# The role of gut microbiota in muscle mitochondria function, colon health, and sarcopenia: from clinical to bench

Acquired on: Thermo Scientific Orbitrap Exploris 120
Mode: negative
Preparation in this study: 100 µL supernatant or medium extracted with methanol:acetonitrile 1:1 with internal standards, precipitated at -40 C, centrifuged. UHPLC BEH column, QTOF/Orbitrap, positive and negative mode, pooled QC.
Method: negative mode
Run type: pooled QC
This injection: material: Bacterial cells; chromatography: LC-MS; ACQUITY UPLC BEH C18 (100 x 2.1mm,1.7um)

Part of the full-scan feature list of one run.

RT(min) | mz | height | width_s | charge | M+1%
4.05 | 303.1 | 4.0e5 | 4 | - | -
4.05 | 754.3 | 3.6e5 | 3 | - | -
4.05 | 583.2 | 2.8e5 | 4 | - | -
4.05 | 273.1 | 2.4e5 | 5 | - | -
4.05 | 775.3 | 2.3e5 | 3 | - | -
4.05 | 774.3 | 2.3e5 | 4 | - | -
4.05 | 585.3 | 1.8e5 | 3 | - | -
4.05 | 369.0 | 1.5e5 | 5 | - | -
4.05 | 825.4 | 1.5e5 | 4 | 1 | 43
4.05 | 701.3 | 1.2e5 | 3 | - | -
4.05 | 852.4 | 1.2e5 | 4 | - | -
4.05 | 452.3 | 1.1e5 | 6 | - | -
4.05 | 561.8 | 1.1e5 | 3 | - | -
4.05 | 412.7 | 9.6e4 | 5 | - | -
4.05 | 628.2 | 7.7e4 | 4 | - | -
4.06 | 574.3 | 1.4e6 | 5 | 1 | 25
4.06 | 574.8 | 1.0e6 | 5 | - | -
4.06 | 229.1 | 7.3e5 | 3 | 1 | 24
4.06 | 607.2 | 6.5e5 | 3 | - | -
4.06 | 242.1 | 6.0e5 | 3 | - | -
4.06 | 171.0 | 4.7e5 | 3 | - | -
4.06 | 360.1 | 4.0e5 | 4 | - | -
4.06 | 359.2 | 4.0e5 | 5 | - | -
4.06 | 186.0 | 3.5e5 | 4 | - | -
4.06 | 358.1 | 3.5e5 | 5 | - | -
4.06 | 300.1 | 3.4e5 | 3 | - | -
4.06 | 470.2 | 3.3e5 | 3 | - | -
4.06 | 1149.6 | 3.1e5 | 4 | 1 | 67
4.06 | 428.2 | 2.9e5 | 3 | - | -
4.06 | 286.1 | 2.2e5 | 5 | - | -
4.06 | 411.1 | 1.7e5 | 5 | - | -
4.06 | 904.4 | 1.6e5 | 5 | - | -
4.06 | 509.2 | 1.5e5 | 3 | - | -
4.06 | 434.2 | 1.2e5 | 6 | - | -
4.06 | 707.8 | 1.2e5 | 5 | - | -
4.06 | 269.2 | 8.2e4 | 11 | - | -
4.06 | 525.2 | 7.6e4 | 3 | - | -
4.07 | 698.3 | 4.8e5 | 3 | 1 | 38
4.07 | 284.1 | 4.3e5 | 3 | - | -
4.07 | 225.1 | 4.0e5 | 4 | - | -
